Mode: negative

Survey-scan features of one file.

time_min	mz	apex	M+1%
9.14	127.870	1.7e1	-
9.14	125.929	1.5e1	-
9.15	630.013	6.1e0	-
9.16	157.868	8.1e0	-
9.16	118.990	6.9e0	-
9.16	141.874	4.1e0	-
9.17	216.853	6.1e0	-
9.17	205.838	5.3e0	-
9.17	129.869	4.1e0	-
9.18	103.921	2.0e1	-
9.18	137.011	2.9e1	-
9.18	511.099	1.5e1	-
9.18	114.933	1.4e1	-
9.18	378.772	8.1e0	-
9.18	123.899	6.1e0	-
9.19	647.322	1.9e1	-
9.19	118.934	1.2e1	-
9.19	339.194	1.1e1	-
9.20	501.134	1.2e1	-
9.20	556.015	1.1e1	-
9.21	101.937	1.4e1	-
9.21	618.062	4.1e0	-
9.22	134.984	1.3e1	-
9.22	287.784	7.1e0	-
9.22	170.833	7.1e0	-
9.23	125.873	2.6e1	-
9.23	680.035	6.1e0	-
9.23	117.927	2.9e1	-
9.25	206.972	1.5e1	-
9.26	100.934	2.8e1	-
9.26	155.866	5.8e0	-
9.26	123.904	5.1e0	-
9.28	144.923	2.2e1	-
9.30	137.010	2.9e1	-
9.30	556.004	1.3e1	-
9.31	117.931	3.6e1	-
9.31	173.875	1.7e1	-
9.31	187.848	1.1e1	-
9.32	118.992	9.1e0	-
9.32	172.833	5.7e0	-
9.34	100.932	2.3e1	-
9.34	134.895	2.3e1	-
9.34	155.863	7.1e0	-
9.34	122.892	5.1e0	-
9.36	100.935	2.9e1	-
9.36	174.874	1.8e1	-
9.38	262.863	1.3e1	-
9.39	647.325	2.0e1	-
9.40	528.099	1.0e1	-
9.41	183.016	1.3e1	-
9.41	101.936	9.2e0	-
9.41	119.916	6.1e0	-
9.42	117.927	3.0e1	-
9.43	368.975	3.9e1	-
9.43	178.974	9.1e0	-
9.44	647.339	1.5e1	-
9.44	168.997	7.1e0	-
9.45	103.918	1.2e1	-
9.45	104.929	3.0e0	-
9.45	188.851	7.9e0	-
9.46	162.843	9.1e0	-
9.47	126.932	5.1e0	-
9.48	127.871	1.8e1	-
9.48	122.895	8.1e0	-
9.48	207.824	6.1e0	-
9.49	368.978	3.3e1	-
9.49	145.929	1.7e1	-
9.49	118.991	1.1e1	-
9.49	293.183	6.1e0	-
9.50	118.928	1.3e1	-
9.50	172.865	1.1e1	-
9.50	153.874	7.6e0	-
9.50	405.266	1.3e1	-
9.50	261.850	3.0e0	-
9.51	236.107	2.0e1	-
9.51	123.878	4.1e0	-
9.52	206.974	1.7e1	-
9.52	168.837	6.1e0	-
9.53	137.009	4.1e1	-
9.53	265.175	7.0e0	-
9.54	114.935	1.3e1	-
9.54	183.013	9.0e0	-
9.54	130.886	6.1e0	-
9.54	113.927	4.1e0	-
9.56	125.931	1.7e1	-
9.56	146.935	1.5e1	-
9.56	160.840	9.1e0	-
9.56	339.193	8.4e0	-
9.56	112.987	7.7e0	-
9.56	187.983	5.1e0	-
9.56	162.981	1.7e1	-
9.56	387.785	4.1e0	-
9.58	141.873	6.1e0	-
9.59	123.901	7.4e0	-
9.60	174.872	1.3e1	-
9.60	126.928	4.1e0	-
9.61	136.894	1.2e1	-
9.61	217.866	1.1e1	-
9.61	110.950	4.1e0	-
9.61	134.896	2.4e1	-
